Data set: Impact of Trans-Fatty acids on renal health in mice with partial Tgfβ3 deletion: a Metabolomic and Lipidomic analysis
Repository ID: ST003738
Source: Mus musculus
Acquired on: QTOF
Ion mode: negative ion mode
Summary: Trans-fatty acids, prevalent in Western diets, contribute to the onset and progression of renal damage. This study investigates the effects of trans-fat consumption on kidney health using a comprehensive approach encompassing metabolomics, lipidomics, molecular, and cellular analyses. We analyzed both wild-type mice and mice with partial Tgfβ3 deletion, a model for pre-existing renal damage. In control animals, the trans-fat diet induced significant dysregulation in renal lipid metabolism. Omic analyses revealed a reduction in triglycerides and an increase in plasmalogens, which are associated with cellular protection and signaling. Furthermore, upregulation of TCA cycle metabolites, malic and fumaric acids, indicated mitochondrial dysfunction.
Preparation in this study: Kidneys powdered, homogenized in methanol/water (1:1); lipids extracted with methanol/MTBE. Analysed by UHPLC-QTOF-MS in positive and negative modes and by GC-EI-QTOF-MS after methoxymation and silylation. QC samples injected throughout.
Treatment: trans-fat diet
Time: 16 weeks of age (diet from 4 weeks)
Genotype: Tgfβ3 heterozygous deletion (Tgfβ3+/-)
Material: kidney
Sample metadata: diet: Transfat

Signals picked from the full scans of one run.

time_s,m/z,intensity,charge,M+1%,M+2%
835,874.483,5.7e3,1,52,22
839,1044.932,1.1e4,1,23,-
840,828.095,3.3e3,-,-,-
841,883.533,8.8e3,1,58,-
841,162.983,7.4e3,-,-,-
842,938.534,3.4e3,-,-,-
843,802.562,2.0e5,1,43,10
843,206.973,9.6e3,-,-,-
845,826.562,2.2e5,1,44,-
845,870.547,1.2e4,-,-,-
846,902.113,5.0e3,-,-,-
846,962.534,4.1e3,1,60,-
847,904.112,3.3e3,-,-,-
847,745.502,3.1e3,-,-,-
848,894.547,1.3e4,1,51,-
849,770.513,3.1e4,1,52,16
852,903.114,4.1e3,-,-,-
854,871.549,6.7e3,1,32,9
854,822.565,4.7e3,-,-,-
858,788.525,1.3e5,1,44,13
858,867.540,3.4e3,-,-,-
859,856.511,1.0e4,1,61,-
861,924.495,3.2e3,1,59,-
862,690.508,4.1e3,1,47,-
863,808.511,4.8e3,-,-,-
865,740.524,5.0e4,1,42,14
865,860.579,6.3e3,1,49,-
865,835.541,4.8e3,1,60,19
867,876.575,1.3e4,1,56,-
867,843.540,9.6e3,1,56,-
867,900.497,5.9e3,1,51,22
868,764.526,2.7e5,1,42,11
868,832.511,2.0e4,1,49,16
868,775.596,1.1e4,1,46,-
868,910.452,3.9e3,1,39,26
870,909.447,3.2e3,-,-,-
875,915.537,3.3e3,1,43,-
876,778.563,3.4e5,1,40,10
876,718.538,6.1e3,1,44,16
877,852.576,4.9e4,1,46,-
877,846.548,2.1e4,1,49,13
878,914.534,5.8e3,-,-,-
878,721.502,5.4e3,-,-,-
881,762.565,4.0e3,-,-,-
882,829.579,2.6e4,1,30,-
882,896.562,4.6e3,-,-,-
883,791.541,4.1e3,1,56,-
883,920.561,3.9e3,-,-,-
884,882.488,3.4e3,-,-,-
885,746.514,1.5e5,1,45,-
885,828.576,5.6e4,-,-,-
885,814.501,1.1e4,1,56,-
888,752.523,9.8e3,1,51,16
892,782.497,9.9e3,1,51,-
895,722.515,1.7e5,1,40,9
895,790.508,1.2e4,1,45,-
895,698.513,1.1e4,1,44,-
895,791.506,5.8e3,-,-,-
895,858.490,3.9e3,1,49,27
897,869.554,4.6e3,-,-,-
898,716.523,1.8e4,1,43,-
900,909.550,4.6e4,1,53,16
900,149.008,6.9e3,-,-,-
900,980.937,3.8e3,-,-,-
901,810.563,7.9e3,1,55,-
903,905.571,1.0e4,-,-,-
905,836.584,3.3e5,1,48,11
905,776.558,4.4e3,-,-,-
906,861.550,2.1e4,1,50,17
906,906.574,3.5e3,-,-,-
907,904.568,2.0e4,-,-,-
907,972.554,5.4e3,-,-,-
908,805.580,5.7e4,1,26,6
908,872.562,9.5e3,-,-,-
909,1021.522,3.9e3,1,54,-
910,885.552,3.5e5,1,48,12
911,804.577,1.3e5,-,-,-
911,953.536,1.4e4,1,53,20
915,873.565,4.7e3,-,-,-
916,772.530,1.1e5,1,47,12
916,840.516,9.2e3,1,53,-
917,908.506,3.6e3,-,-,-
919,881.606,3.3e3,-,-,-
920,788.580,1.0e4,-,-,-
922,812.581,2.0e4,1,50,-
923,789.585,4.8e3,-,-,-
924,725.532,4.6e3,-,-,-
926,748.528,5.4e4,1,41,14
926,860.579,7.1e3,-,-,-
927,816.515,4.9e3,1,49,-
929,790.540,1.2e5,1,45,12
929,858.526,1.1e4,1,54,-
930,926.513,3.5e3,1,55,-
932,760.523,4.8e3,1,51,-
934,742.540,5.8e4,1,43,12
935,862.596,2.2e4,-,-,-
935,225.026,4.9e3,-,-,-
938,863.599,1.1e4,-,-,-
938,239.060,1.0e4,-,-,-
938,91.022,5.5e3,-,-,-
938,896.496,4.8e3,1,76,36
939,834.527,6.4e4,1,46,-
939,902.513,1.7e4,1,49,-
939,970.500,5.6e3,-,-,-
939,979.450,3.6e3,-,-,-
939,964.483,3.5e3,1,56,-
940,766.542,8.2e5,1,46,11
940,223.028,3.4e4,1,23,-
940,912.467,9.6e3,1,44,25
940,911.462,9.2e3,-,-,-
941,165.041,4.4e3,-,-,-
941,864.599,4.0e3,1,33,-
943,980.455,4.1e3,-,-,-
944,946.577,3.2e3,-,-,-
944,971.504,3.1e3,-,-,-
945,736.528,3.2e3,1,43,-
947,878.591,3.2e4,1,52,-
952,899.579,3.5e3,-,-,-
953,814.593,3.2e3,-,-,-
954,887.565,5.4e4,1,49,14
955,898.578,5.7e3,-,-,-
955,955.550,3.3e3,1,64,24
956,830.592,7.7e4,1,45,13
956,922.578,7.4e3,-,-,-
958,976.131,3.9e3,-,-,-
959,854.593,9.3e4,1,47,-
959,700.529,2.3e4,1,43,15
959,764.581,2.0e4,1,43,-
959,978.130,3.1e3,-,-,-
960,808.606,6.8e3,1,51,-
960,923.581,4.1e3,-,-,-
964,860.588,5.8e3,1,60,-
964,977.132,3.4e3,-,-,-
967,816.656,3.5e3,1,56,-
971,911.563,4.6e3,1,60,-
972,1005.052,3.5e3,2,128,-
974,753.473,3.1e3,1,43,-
976,810.530,8.5e4,1,46,13
976,839.598,9.3e3,-,-,-
976,772.398,3.4e3,-,-,-
977,832.510,8.4e3,1,49,-
977,787.532,3.6e3,-,-,-
978,886.605,6.9e3,-,-,-
982,786.529,8.6e3,-,-,-
986,792.556,1.4e4,1,49,-
987,774.545,1.1e5,1,45,11
987,842.531,1.1e4,1,49,-
987,1175.775,4.5e3,1,82,42
987,910.519,3.3e3,-,-,-
992,803.628,1.1e4,1,53,17
992,780.557,6.0e3,1,51,21
994,726.544,8.5e3,-,-,-
997,727.547,4.1e3,-,-,-
998,750.545,1.0e5,1,44,11
999,878.602,3.8e4,1,48,27
999,790.597,2.5e4,1,46,-
999,818.531,9.2e3,1,54,17
1001,744.555,1.1e4,1,46,-
1003,806.591,1.2e4,1,49,-
1005,857.609,5.2e3,-,-,-
1009,798.413,3.6e3,1,50,-
1013,795.573,4.9e3,1,36,-
1016,794.570,1.0e4,-,-,-
1016,638.573,3.4e3,1,45,-
1017,777.559,4.0e3,-,-,-
1020,840.605,3.2e3,-,-,-
1021,281.007,3.2e3,-,-,-
1024,458.002,4.6e3,-,-,-
1027,864.611,9.0e3,-,-,-
1029,834.613,4.3e3,-,-,-
1032,865.614,4.7e3,-,-,-
1032,384.983,4.3e3,-,-,-
1033,1016.724,6.0e3,1,63,24
1035,832.607,2.8e4,1,46,-
1035,828.656,3.8e3,-,-,-
1036,900.593,3.1e3,1,57,26
1039,829.644,1.8e4,1,55,-
1039,774.414,3.4e3,-,-,-
1043,777.562,3.5e3,-,-,-
1044,888.622,3.8e3,1,60,-
1054,664.589,1.5e4,1,45,13
1054,892.618,1.4e4,1,51,19
1058,855.660,2.0e4,1,52,-
1059,728.559,4.5e3,1,42,20
1069,800.429,3.6e3,1,49,45
1070,690.604,2.2e4,1,44,11
1070,1094.929,6.4e3,-,-,-
1071,814.400,3.7e3,1,57,-
1071,779.499,3.6e3,1,50,83
1071,805.504,3.1e3,1,56,-
1072,824.429,4.9e3,1,44,41
1072,854.672,4.0e3,-,-,-
1073,888.623,1.2e4,1,54,21
1073,789.545,4.3e3,-,-,-
1086,788.544,7.7e3,-,-,-
1090,843.659,5.9e3,1,46,19
1096,899.646,5.6e3,1,49,18
1099,831.660,4.7e4,1,48,15
1099,678.604,4.6e3,1,51,-
1107,906.634,1.7e4,1,51,-
